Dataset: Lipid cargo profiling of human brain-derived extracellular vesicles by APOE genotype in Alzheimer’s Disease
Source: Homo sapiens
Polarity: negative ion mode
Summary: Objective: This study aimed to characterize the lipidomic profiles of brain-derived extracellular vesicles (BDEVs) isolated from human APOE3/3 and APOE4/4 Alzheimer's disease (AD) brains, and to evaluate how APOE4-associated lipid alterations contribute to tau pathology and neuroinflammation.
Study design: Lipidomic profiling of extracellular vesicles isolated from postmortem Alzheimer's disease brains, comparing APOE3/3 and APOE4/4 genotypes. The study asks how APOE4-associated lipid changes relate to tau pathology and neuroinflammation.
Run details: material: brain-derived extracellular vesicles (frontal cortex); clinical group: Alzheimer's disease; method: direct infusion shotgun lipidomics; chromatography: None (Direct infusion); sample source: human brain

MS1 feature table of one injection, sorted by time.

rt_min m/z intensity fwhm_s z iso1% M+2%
3.41 585.436 6.5e4 5 - - -
3.41 811.571 6.2e4 4 - - -
3.41 819.522 6.0e4 3 - - -
3.41 554.955 5.8e4 4 - - -
3.41 594.343 5.7e4 5 - - -
3.41 717.529 5.2e4 23 - - -
3.41 668.380 5.1e4 8 - - -
3.41 922.659 5.1e4 3 - - -
3.41 648.354 5.1e4 4 - - -
3.41 594.380 4.9e4 5 - - -
3.41 890.935 4.9e4 4 - - -
3.41 742.335 4.4e4 4 - - -
3.41 751.530 3.9e4 2 - - -
3.41 851.641 3.9e4 5 - - -
3.42 992.926 8.9e4 4 - - -
3.42 933.538 8.7e4 4 - - -
3.42 772.552 8.5e4 4 1 37 -
3.42 567.447 7.8e4 10 - - -
3.42 723.481 7.8e4 5 - - -
3.42 676.950 7.6e4 4 - - -
3.42 865.581 7.0e4 4 - - -
3.42 711.481 6.3e4 5 - - -
3.42 610.453 6.3e4 5 - - -
3.42 882.515 6.3e4 4 - - -
3.42 643.449 6.1e4 6 - - -
3.42 693.447 6.0e4 4 - - -
3.42 991.919 6.0e4 4 - - -
3.42 660.451 5.9e4 15 - - -
3.42 934.945 5.5e4 5 - - -
3.42 893.540 5.2e4 5 - - -
3.42 760.444 4.8e4 6 - - -
3.42 650.369 4.7e4 5 - - -
3.42 770.955 4.2e4 5 - - -
3.42 664.349 4.1e4 4 - - -
3.42 736.407 4.1e4 17 - - -
3.42 827.495 4.0e4 5 - - -
3.42 661.549 3.8e4 8 - - -
3.42 821.537 3.6e4 7 - - -
3.42 608.322 3.5e4 4 - - -
3.42 790.941 3.5e4 9 - - -
3.42 842.551 3.5e4 14 - - -
3.42 743.489 3.4e4 7 - - -
3.42 797.519 3.4e4 3 - - -
3.42 755.544 3.2e4 7 - - -
3.42 691.947 3.2e4 4 - - -
3.42 976.427 3.1e4 6 - - -
3.43 621.291 3.0e4 5 - - -
3.44 781.539 2.4e4 2 - - -
3.48 564.586 4.4e4 16 - - -
3.50 643.556 5.5e4 14 - - -
3.50 657.580 4.2e4 19 - - -
3.50 765.529 3.6e4 9 - - -
3.50 866.522 3.6e4 5 - - -
3.50 819.538 3.2e4 9 - - -
3.50 559.288 3.1e4 4 - - -
3.50 684.947 2.9e4 4 - - -
3.50 841.537 2.6e4 3 - - -
3.51 798.566 3.7e4 3 - - -
3.52 659.522 4.6e4 7 - - -
3.52 845.540 4.3e4 8 - - -
3.52 581.296 4.1e4 9 - - -
3.52 889.585 3.9e4 7 - - -
3.52 900.528 3.9e4 10 - - -
3.52 723.499 3.9e4 9 - - -
3.52 743.489 3.8e4 10 - - -
3.52 863.614 3.8e4 5 - - -
3.52 741.506 3.8e4 12 - - -
3.52 678.364 3.8e4 4 - - -
3.52 648.354 3.7e4 11 - - -
3.52 721.504 3.6e4 4 - - -
3.52 814.599 3.6e4 8 - - -
3.52 935.671 3.6e4 3 - - -
3.52 821.537 3.5e4 8 - - -
3.52 580.364 3.5e4 4 - - -
3.52 583.432 3.3e4 5 - - -
3.52 886.512 3.2e4 8 - - -
3.52 620.358 3.2e4 8 - - -
3.52 654.364 3.2e4 11 - - -
3.52 867.524 3.2e4 4 - - -
3.52 799.534 3.1e4 3 - - -
3.52 560.300 3.0e4 4 - - -
3.53 850.650 5.9e4 11 - - -
3.53 742.499 4.9e4 7 - - -
3.53 830.521 2.7e4 8 - - -
3.55 755.581 3.0e4 7 - - -
3.57 690.947 3.7e4 21 - - -
3.57 638.369 2.6e4 4 - - -
3.58 773.555 2.9e4 6 - - -
3.58 936.845 2.6e4 9 - - -
3.58 851.641 4.2e4 7 - - -
3.58 954.930 3.2e4 5 - - -
3.58 770.955 2.7e4 7 - - -
3.59 696.375 4.0e4 5 - - -
3.59 870.516 3.7e4 8 - - -
3.59 865.505 3.5e4 14 - - -
3.59 720.942 3.4e4 7 - - -
3.59 678.364 3.3e4 3 - - -
3.59 621.291 3.1e4 6 - - -
3.59 584.301 2.8e4 4 - - -
3.59 781.522 2.8e4 10 - - -
